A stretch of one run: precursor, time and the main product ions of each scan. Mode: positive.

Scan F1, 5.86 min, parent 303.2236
- 109.101	693
- 123.112	238
- 147.117	733
- 149.132	420
- 159.115	243
- 159.163	149
- 175.143	160
- 179.108	341
- 187.144	286
- 193.123	999
- 201.162	675
- 205.116	231
- 213.160	158
- 229.159	189
- 248.163	151
- 255.209	203
- 256.223	366
- 257.224	587
- 257.256	168
- 258.231	185
- 285.217	220
- 301.212	912

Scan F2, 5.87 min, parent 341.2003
- 107.085	91
- 131.066	98
- 139.988	85
- 143.008	159
- 219.114	64
- 245.242	85
- 249.175	61
- 255.160	80
- 255.209	63
- 258.232	81
- 261.157	40
- 266.147	50
- 286.226	97
- 301.215	249
- 304.238	112
- 321.235	91
- 322.251	108
- 323.199	999
- 324.175	70
- 324.207	206
- 339.190	60
- 339.211	57

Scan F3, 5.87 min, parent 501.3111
- 119.083	88
- 173.134	97
- 175.147	131
- 179.106	150
- 187.147	999
- 189.160	207
- 201.166	112
- 228.124	113
- 247.167	339
- 349.283	92
- 395.290	462
- 409.312	620
- 410.315	201
- 413.303	447
- 414.312	126
- 419.292	248
- 437.306	245
- 455.316	429
- 481.386	105
- 483.316	95
- 484.316	99
- 498.395	141

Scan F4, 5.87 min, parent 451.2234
- 87.081	59
- 171.100	43
- 186.195	51
- 190.132	70
- 199.150	54
- 256.201	43
- 260.184	47
- 275.189	45
- 285.683	53
- 294.204	47
- 305.155	60
- 308.137	60
- 371.276	999
- 372.280	346
- 373.289	85
- 383.186	47
- 413.260	63
- 421.249	52
- 437.359	58
- 441.784	42
- 444.158	45

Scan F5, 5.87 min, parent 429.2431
- 89.057	434
- 167.144	132
- 175.156	154
- 178.119	138
- 195.123	524
- 229.191	173
- 239.146	127
- 243.232	160
- 256.210	166
- 257.143	138
- 287.202	257
- 310.203	140
- 322.144	210
- 325.160	191
- 349.297	999
- 350.293	132
- 367.143	245
- 388.138	187
- 390.161	146
- 391.289	197
- 409.350	296
- 427.352	132

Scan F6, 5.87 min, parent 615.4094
- 89.058	479
- 114.088	354
- 133.085	569
- 133.103	423
- 165.097	375
- 175.098	999
- 177.116	517
- 189.132	368
- 191.110	517
- 213.139	555
- 270.237	371
- 287.125	350
- 297.198	531
- 314.214	406
- 323.198	981
- 327.202	451
- 341.211	825
- 394.213	513
- 441.318	413
- 445.343	402
- 596.438	569
- 613.326	763

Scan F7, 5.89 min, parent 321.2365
- 135.120	123
- 161.130	157
- 163.147	239
- 173.127	223
- 191.140	131
- 193.159	137
- 201.162	322
- 217.158	153
- 243.208	132
- 245.224	163
- 247.163	170
- 255.209	150
- 256.210	176
- 257.224	361
- 273.222	500
- 274.219	247
- 275.237	326
- 285.220	129
- 301.183	125
- 303.229	999
- 304.229	281
- 319.230	681

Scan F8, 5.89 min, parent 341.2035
- 98.986	260
- 143.015	233
- 187.154	104
- 193.129	129
- 201.163	123
- 237.186	155
- 255.209	83
- 262.272	107
- 275.204	92
- 282.314	180
- 283.128	100
- 297.200	126
- 301.213	87
- 302.205	78
- 314.220	104
- 322.315	155
- 323.157	114
- 323.196	999
- 323.250	104
- 324.199	710
- 339.205	109
- 339.291	121

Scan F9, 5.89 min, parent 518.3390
- 89.058	335
- 133.082	578
- 187.148	386
- 201.158	190
- 246.161	257
- 260.152	234
- 278.138	202
- 317.934	183
- 349.302	198
- 393.248	207
- 399.161	215
- 410.320	198
- 414.310	186
- 432.180	230
- 438.376	221
- 500.755	190
- 501.320	999
- 502.329	291
- 503.355	310
- 509.990	234
- 515.360	386
- 518.342	459

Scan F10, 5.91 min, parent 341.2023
- 98.983	480
- 135.116	200
- 143.010	388
- 190.127	237
- 210.073	142
- 259.204	63
- 286.302	55
- 300.206	163
- 301.224	235
- 303.223	132
- 313.125	140
- 323.199	999
- 324.207	250
- 324.230	174
- 327.074	179
- 339.146	63
- 339.194	583
- 339.224	258

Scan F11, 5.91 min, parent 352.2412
- 101.039	96
- 109.111	144
- 113.078	88
- 125.097	97
- 163.109	106
- 189.162	101
- 194.127	103
- 195.126	168
- 201.162	83
- 205.136	92
- 206.137	112
- 219.105	90
- 225.116	80
- 271.199	161
- 301.216	999
- 301.256	80
- 302.223	163
- 303.203	82
- 313.207	80
- 318.203	94
- 319.218	103
- 335.225	79

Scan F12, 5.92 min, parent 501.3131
- 89.057	673
- 123.116	437
- 161.092	373
- 169.104	334
- 186.196	369
- 205.158	412
- 247.164	334
- 273.244	334
- 283.166	437
- 291.267	343
- 310.241	360
- 364.235	377
- 370.159	403
- 409.317	390
- 457.334	382
- 465.246	454
- 481.372	579
- 485.333	437
- 498.396	999
- 498.811	544
- 499.334	600
- 499.384	905

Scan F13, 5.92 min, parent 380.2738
- 183.109	114
- 187.010	103
- 216.990	90
- 226.209	95
- 227.100	89
- 250.155	78
- 265.247	131
- 266.161	93
- 273.214	92
- 301.213	149
- 318.216	200
- 319.223	137
- 329.697	102
- 337.162	106
- 338.175	75
- 339.154	95
- 339.174	82
- 341.210	999
- 347.709	76
- 361.254	96
- 364.212	133
- 378.208	80

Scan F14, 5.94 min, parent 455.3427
- 111.081	341
- 136.923	253
- 177.159	615
- 185.188	320
- 191.197	312
- 219.139	449
- 247.175	253
- 281.054	280
- 299.151	405
- 329.123	271
- 331.253	256
- 375.690	248
- 397.317	250
- 409.323	312
- 409.356	291
- 432.188	347
- 434.236	498
- 437.345	999
- 438.423	320
- 439.284	253
- 439.315	259
- 448.256	253

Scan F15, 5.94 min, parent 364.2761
- 159.114	42
- 161.125	40
- 245.161	75
- 250.114	41
- 257.224	42
- 293.136	62
- 319.227	999
- 320.235	157
- 321.228	45
- 323.197	63
- 336.237	99
- 346.191	56
- 349.297	86
- 362.339	46

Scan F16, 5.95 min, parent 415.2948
- 201.157	71
- 203.178	49
- 217.104	51
- 233.199	41
- 240.228	50
- 243.193	38
- 265.171	44
- 275.168	47
- 323.140	49
- 324.299	43
- 335.250	54
- 351.272	35
- 357.277	54
- 369.174	57
- 369.309	40
- 397.286	33
- 412.306	35
- 413.199	69
- 413.299	148
- 415.299	999

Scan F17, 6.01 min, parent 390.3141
- 212.236	40
- 240.230	999
- 241.234	168
- 362.324	93

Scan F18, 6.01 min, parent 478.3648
- 240.230	999
- 241.233	147
- 434.343	68
- 478.372	570

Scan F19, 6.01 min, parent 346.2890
- 212.236	44
- 240.230	999
- 241.233	170
- 318.299	90
- 346.294	452

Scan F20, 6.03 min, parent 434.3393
- 240.230	999
- 241.233	116

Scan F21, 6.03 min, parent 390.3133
- 240.230	999
- 241.232	142

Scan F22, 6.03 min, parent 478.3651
- 212.235	51
- 240.231	999
- 241.233	171
- 434.348	89

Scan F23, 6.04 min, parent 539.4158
- 240.230	445
- 254.246	999
- 255.249	315
- 256.255	61
- 492.387	57
- 494.398	43
- 522.396	303
- 523.399	166
- 536.415	212
- 537.417	111

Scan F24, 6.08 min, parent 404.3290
- 254.246	999
- 255.249	180
- 404.335	242

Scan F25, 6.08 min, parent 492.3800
- 254.246	999
- 255.248	159
- 448.362	61
- 478.367	42

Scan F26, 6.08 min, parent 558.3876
- 85.069	245
- 133.083	924
- 147.096	237
- 171.174	240
- 177.109	287
- 221.137	363
- 234.188	243
- 235.184	321
- 253.066	243
- 254.247	297
- 255.234	258
- 259.114	386
- 277.214	566
- 305.159	874
- 321.237	316
- 369.755	289
- 447.265	537
- 499.796	232
- 508.326	250
- 555.239	253
- 556.355	571
- 556.453	999

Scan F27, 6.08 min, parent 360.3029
- 212.241	55
- 254.247	999
- 255.252	126
- 280.063	48
- 318.296	62
- 319.223	47
- 327.249	46
- 341.207	42

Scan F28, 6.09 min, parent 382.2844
- 187.157	294
- 233.205	262
- 266.183	251
- 271.162	607
- 275.189	435
- 303.230	262
- 321.170	231
- 321.222	82
- 323.301	349
- 325.221	121
- 337.232	310
- 341.199	529
- 341.221	384
- 342.209	47
- 343.226	999
- 347.264	200
- 363.312	161
- 366.242	153

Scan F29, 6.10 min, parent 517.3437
- 187.146	178
- 201.160	150
- 223.163	63
- 237.181	77
- 247.168	82
- 393.316	173
- 411.323	156
- 412.328	74
- 425.341	199
- 439.314	104
- 453.327	81
- 457.328	405
- 458.329	129
- 459.333	64
- 471.345	999
- 472.350	353
- 473.351	56
- 485.321	82
- 486.329	77
- 500.337	58
- 514.370	377
- 515.368	310

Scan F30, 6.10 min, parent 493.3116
- 89.060	14
- 187.153	20
- 195.135	16
- 219.153	18
- 230.104	14
- 240.226	38
- 241.195	13
- 254.247	145
- 255.251	67
- 281.160	16
- 391.333	22
- 391.385	14
- 430.758	14
- 450.379	13
- 459.326	13
- 463.384	14
- 474.368	14
- 478.377	35
- 484.806	14
- 491.296	14
- 491.339	15
- 493.313	999

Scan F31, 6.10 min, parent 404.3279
- 159.074	87
- 177.104	80
- 203.140	64
- 254.244	999
- 255.247	367
- 337.135	74
- 343.196	80
- 343.232	50
- 360.259	44
- 379.722	73

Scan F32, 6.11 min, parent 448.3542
- 99.007	185
- 103.073	366
- 113.129	257
- 121.064	169
- 135.111	181
- 170.127	246
- 195.118	195
- 201.157	179
- 209.122	227
- 223.058	216
- 233.128	218
- 236.027	241
- 254.243	999
- 255.257	185
- 275.179	172
- 296.245	179
- 341.204	223
- 344.728	234
- 410.270	241
- 429.284	165
- 446.373	174
- 448.357	162

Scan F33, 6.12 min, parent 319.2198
- 109.095	174
- 111.118	159
- 133.101	266
- 186.129	191
- 191.150	260
- 193.120	406
- 199.147	411
- 201.123	159
- 223.147	174
- 246.213	195
- 255.209	647
- 257.223	595
- 263.165	306
- 273.154	184
- 273.224	999
- 275.234	291
- 283.207	300
- 285.227	163
- 300.214	337
- 301.221	662
- 303.230	704
- 317.202	312

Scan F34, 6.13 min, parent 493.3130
- 87.080	109
- 113.062	117
- 133.081	115
- 175.150	127
- 205.163	130
- 211.130	114
- 215.197	122
- 226.103	99
- 247.182	134
- 254.251	293
- 255.243	170
- 259.220	96
- 265.164	105
- 270.317	138
- 283.199	115
- 300.240	114
- 355.228	101
- 425.283	97
- 460.398	104
- 473.096	103
- 475.381	119
- 493.318	999

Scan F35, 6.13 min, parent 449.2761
- 89.059	681
- 89.098	592
- 178.947	734
- 179.143	707
- 211.207	875
- 215.097	734
- 226.111	875
- 237.094	654
- 245.025	725
- 254.249	999
- 261.054	610
- 266.118	707
- 292.119	566
- 331.190	619
- 358.070	716
- 369.298	566
- 377.198	619
- 386.732	725
- 388.698	566
- 399.234	566
- 429.307	628
- 435.222	663

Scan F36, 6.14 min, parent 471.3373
- 159.117	261
- 175.152	267
- 187.146	221
- 189.161	453
- 201.163	590
- 213.166	233
- 215.175	215
- 219.174	692
- 235.171	210
- 261.184	272
- 262.194	221
- 407.335	374
- 409.336	206
- 425.343	291
- 426.346	232
- 427.317	262
- 435.326	611
- 436.324	274
- 453.340	999
- 454.349	291
- 468.351	411
- 469.356	505

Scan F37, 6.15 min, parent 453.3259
- 109.099	144
- 121.063	101
- 149.093	138
- 171.179	107
- 175.095	94
- 175.147	151
- 177.090	107
- 191.102	126
- 201.163	247
- 205.158	317
- 215.181	123
- 217.147	94
- 219.174	641
- 231.170	145
- 247.169	999
- 248.171	101
- 355.278	204
- 391.303	175
- 402.264	104
- 407.330	298
- 408.331	169
- 435.334	112

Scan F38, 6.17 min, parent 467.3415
- 89.057	137
- 119.085	161
- 145.100	254
- 177.167	174
- 187.143	129
- 189.160	208
- 191.142	180
- 201.165	422
- 205.153	125
- 213.163	319
- 215.182	140
- 219.173	232
- 249.184	128
- 259.203	192
- 261.183	313
- 341.266	411
- 385.287	130
- 407.329	999
- 408.326	231
- 409.334	122
- 421.216	186
- 449.344	240

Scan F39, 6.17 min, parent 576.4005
- 89.068	111
- 133.086	542
- 147.079	194
- 148.067	110
- 165.087	188
- 177.111	421
- 214.117	102
- 228.123	151
- 233.189	401
- 277.215	336
- 278.219	137
- 309.193	126
- 319.170	93
- 403.990	93
- 428.327	190
- 428.353	140
- 506.256	111
- 515.360	141
- 535.843	98
- 559.380	999
- 560.386	192
- 574.837	107

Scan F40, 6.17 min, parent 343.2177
- 143.082	48
- 193.160	50
- 213.171	54
- 240.238	35
- 246.139	41
- 251.171	36
- 254.112	37
- 285.205	42
- 299.201	49
- 303.234	45
- 304.218	28
- 304.244	42
- 322.697	59
- 325.213	533
- 325.280	61
- 326.210	71
- 327.188	35
- 341.205	54
- 341.265	61
- 343.223	999

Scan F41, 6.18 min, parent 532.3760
- 131.076	94
- 133.084	291
- 177.119	154
- 191.105	232
- 209.093	102
- 233.188	432
- 240.230	132
- 256.154	111
- 275.206	112
- 277.216	234
- 278.218	108
- 315.179	139
- 372.720	117
- 403.236	118
- 471.314	99
- 472.341	91
- 473.407	101
- 515.354	999
- 516.360	347
- 517.367	99
- 525.819	89
- 530.343	107

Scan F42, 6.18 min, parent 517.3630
- 101.065	172
- 145.126	163
- 164.094	210
- 165.104	161
- 177.109	193
- 191.176	144
- 205.145	174
- 211.127	136
- 272.193	131
- 277.217	239
- 311.236	135
- 327.169	171
- 357.691	167
- 419.289	157
- 421.363	225
- 438.373	154
- 439.401	135
- 442.269	135
- 455.231	171
- 455.854	154
- 492.328	182
- 515.359	999

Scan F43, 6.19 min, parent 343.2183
- 105.032	45
- 133.098	45
- 144.944	56
- 163.082	52
- 184.885	44
- 193.114	56
- 224.876	56
- 258.227	75
- 298.226	64
- 299.235	58
- 301.218	60
- 305.251	45
- 325.216	999
- 326.215	236
- 326.254	44
- 327.220	77
- 341.142	60
- 341.203	153
- 343.222	894

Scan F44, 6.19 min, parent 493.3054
- 88.045	23
- 99.075	20
- 109.106	24
- 117.093	24
- 171.178	20
- 208.113	20
- 227.165	21
- 229.211	34
- 253.188	23
- 255.224	28
- 258.176	23
- 263.231	28
- 277.043	23
- 285.187	22
- 389.219	22
- 415.174	21
- 423.162	21
- 436.181	21
- 451.204	64
- 482.288	20
- 490.338	21
- 493.312	999

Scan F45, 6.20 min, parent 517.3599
- 87.042	138
- 115.075	129
- 147.083	162
- 159.043	140
- 169.121	188
- 177.107	236
- 228.117	143
- 233.184	237
- 278.224	127
- 343.222	124
- 407.205	127
- 421.353	536
- 422.362	237
- 425.347	139
- 438.344	206
- 438.381	999
- 439.383	177
- 472.811	146
- 473.353	130
- 496.264	188
- 515.188	146
- 515.350	127

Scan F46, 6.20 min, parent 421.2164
- 89.057	139
- 95.058	106
- 123.077	175
- 133.089	144
- 152.997	113
- 173.137	133
- 174.056	128
- 177.119	147
- 215.118	144
- 233.052	133
- 233.185	157
- 237.164	156
- 257.251	115
- 259.222	173
- 303.222	145
- 333.252	147
- 341.266	999
- 341.315	169
- 342.271	245
- 343.238	115
- 401.250	123
- 419.238	115

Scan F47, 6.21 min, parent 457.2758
- 195.118	105
- 233.193	74
- 283.173	67
- 289.180	93
- 290.183	104
- 312.151	55
- 333.134	65
- 351.149	60
- 363.309	250
- 369.161	245
- 370.170	71
- 377.170	54
- 377.324	999
- 378.331	149
- 379.331	126
- 392.186	133
- 393.298	68
- 393.370	67
- 409.309	101
- 421.341	68
- 437.348	113
- 439.360	120

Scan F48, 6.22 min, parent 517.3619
- 87.041	273
- 89.065	227
- 133.085	660
- 153.157	196
- 154.087	196
- 165.093	225
- 197.116	239
- 199.089	253
- 212.069	221
- 227.201	999
- 228.206	353
- 230.227	205
- 318.188	250
- 325.127	294
- 371.268	212
- 421.358	715
- 422.358	337
- 438.382	525
- 457.233	289
- 472.359	200
- 514.336	332
- 514.375	376

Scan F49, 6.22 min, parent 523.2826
- 133.083	66
- 341.265	41
- 385.285	66
- 399.305	113
- 443.335	999
- 444.334	306
- 445.339	51
- 479.263	67

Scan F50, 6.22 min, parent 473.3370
- 89.061	503
- 122.102	319
- 133.085	652
- 193.921	443
- 227.200	490
- 229.199	309
- 252.939	365
- 269.131	471
- 287.162	559
- 371.263	375
- 377.327	999
- 395.354	362
- 408.151	337
- 410.144	918
- 425.344	500
- 426.155	328
- 431.161	421
- 437.342	390
- 439.355	353
- 455.354	778
- 471.317	400
- 471.337	459

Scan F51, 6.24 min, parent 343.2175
- 109.101	49
- 138.139	59
- 191.175	44
- 194.200	56
- 240.227	42
- 248.207	46
- 267.210	46
- 279.240	57
- 325.213	999
- 325.303	81
- 326.214	482
- 327.217	46
- 341.265	47

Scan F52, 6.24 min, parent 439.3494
- 109.098	129
- 133.084	54
- 133.101	46
- 149.130	141
- 167.106	87
- 203.182	64
- 205.157	62
- 211.167	52
- 217.154	73
- 217.190	64
- 219.144	50
- 227.195	106
- 250.171	54
- 257.198	64
- 259.162	51
- 275.202	48
- 311.229	50
- 357.275	61
- 400.260	48
- 421.346	59
- 423.322	88
- 439.354	999

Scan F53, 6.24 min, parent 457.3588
- 125.094	54
- 133.085	58
- 149.130	67
- 163.153	76
- 229.197	86
- 243.220	50
- 249.038	55
- 299.034	51
- 315.228	72
- 333.136	87
- 363.312	123
- 369.159	195
- 369.279	70
- 377.324	356
- 378.333	58
- 394.128	52
- 421.345	83
- 422.355	50
- 439.355	999
- 440.356	308
- 441.367	92
- 457.364	443

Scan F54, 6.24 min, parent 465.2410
- 177.117	74
- 227.200	224
- 246.046	40
- 254.143	48
- 385.291	999
- 386.297	207
- 387.293	41
- 407.231	51
- 410.812	43
- 411.366	43
- 419.241	44
- 422.184	42
- 463.277	141

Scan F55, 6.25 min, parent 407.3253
- 86.103	747
- 87.081	367
- 137.125	393
- 145.122	388
- 163.150	440
- 165.167	508
- 175.149	461
- 177.112	354
- 196.117	312
- 210.116	491
- 227.194	367
- 229.195	359
- 243.178	316
- 255.206	500
- 261.152	363
- 267.229	312
- 273.220	316
- 325.283	440
- 344.210	354
- 347.193	491
- 370.202	329
- 405.257	999

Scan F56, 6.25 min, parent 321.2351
- 97.990	120
- 109.097	125
- 119.086	128
- 123.130	213
- 125.133	176
- 135.115	142
- 138.131	146
- 141.983	135
- 159.114	142
- 179.109	222
- 193.122	894
- 205.121	380
- 217.196	128
- 219.138	139
- 257.223	218
- 258.243	118
- 265.185	125
- 275.238	251
- 285.208	158
- 303.233	999
- 304.238	408
- 304.307	202

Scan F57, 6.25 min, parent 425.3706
- 109.105	131
- 149.023	137
- 149.127	145
- 153.125	111
- 177.159	140
- 187.155	278
- 189.169	137
- 191.175	242
- 201.161	150
- 203.177	217
- 207.173	118
- 217.191	121
- 227.204	298
- 245.186	118
- 271.238	118
- 327.224	115
- 365.231	130
- 405.321	167
- 407.330	469
- 409.387	128
- 423.265	111
- 425.376	999

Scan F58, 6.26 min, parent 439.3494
- 109.100	336
- 121.098	107
- 133.097	57
- 135.115	54
- 161.130	70
- 173.125	55
- 175.151	138
- 181.120	67
- 187.147	112
- 189.162	78
- 191.180	161
- 203.175	166
- 217.197	53
- 219.141	50
- 227.196	137
- 229.195	68
- 235.166	52
- 261.188	50
- 301.219	71
- 357.275	60
- 383.290	78
- 439.354	999

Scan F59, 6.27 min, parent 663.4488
- 127.083	79
- 133.080	139
- 141.090	87
- 145.124	76
- 182.055	76
- 206.134	134
- 325.209	258
- 335.289	79
- 342.206	76
- 343.221	999
- 344.222	86
- 353.200	106
- 369.168	77
- 371.159	102
- 425.169	73
- 483.284	90
- 487.341	83
- 659.900	118
- 660.394	117
- 660.944	76
- 661.406	499
- 661.906	322

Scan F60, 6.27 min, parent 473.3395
- 103.075	81
- 105.068	72
- 107.084	58
- 147.089	53
- 177.107	64
- 177.158	61
- 185.138	57
- 211.925	53
- 213.933	77
- 227.197	112
- 264.105	66
- 265.160	73
- 331.271	73
- 357.273	80
- 367.137	54
- 377.327	101
- 407.334	69
- 428.156	67
- 439.355	129
- 455.351	115
- 471.331	65
- 473.344	999

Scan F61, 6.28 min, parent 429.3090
- 83.082	163
- 89.059	152
- 133.090	243
- 138.104	145
- 175.143	190
- 177.094	131
- 184.177	233
- 188.099	214
- 190.167	150
- 191.183	211
- 193.129	133
- 222.134	168
- 227.200	999
- 228.202	433
- 293.208	168
- 309.280	265
- 317.187	152
- 340.204	138
- 409.378	133
- 410.346	195
- 411.358	227
- 427.308	137

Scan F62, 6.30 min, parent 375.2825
- 119.084	139
- 122.106	152
- 135.079	128
- 147.112	133
- 149.130	253
- 156.096	140
- 173.122	130
- 189.161	163
- 191.138	130
- 200.163	182
- 203.176	177
- 205.117	135
- 242.165	140
- 269.189	291
- 271.130	145
- 297.256	492
- 298.256	133
- 339.205	173
- 355.251	203
- 355.292	178
- 357.277	999
- 358.280	374

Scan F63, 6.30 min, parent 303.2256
- 109.096	118
- 133.098	77
- 135.084	121
- 135.110	60
- 146.100	92
- 147.115	70
- 148.119	83
- 149.130	84
- 173.119	86
- 179.102	78
- 183.170	197
- 193.117	172
- 197.088	70
- 201.159	129
- 219.137	65
- 220.136	60
- 227.196	104
- 257.227	486
- 258.227	75
- 285.227	68
- 301.135	111
- 303.229	999

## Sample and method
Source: Homo sapiens
Acquired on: maXis
Preparation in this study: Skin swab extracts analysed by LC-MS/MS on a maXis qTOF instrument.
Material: skin swab extract
Project: skin swabs
Keywords: skin swabs, lesions
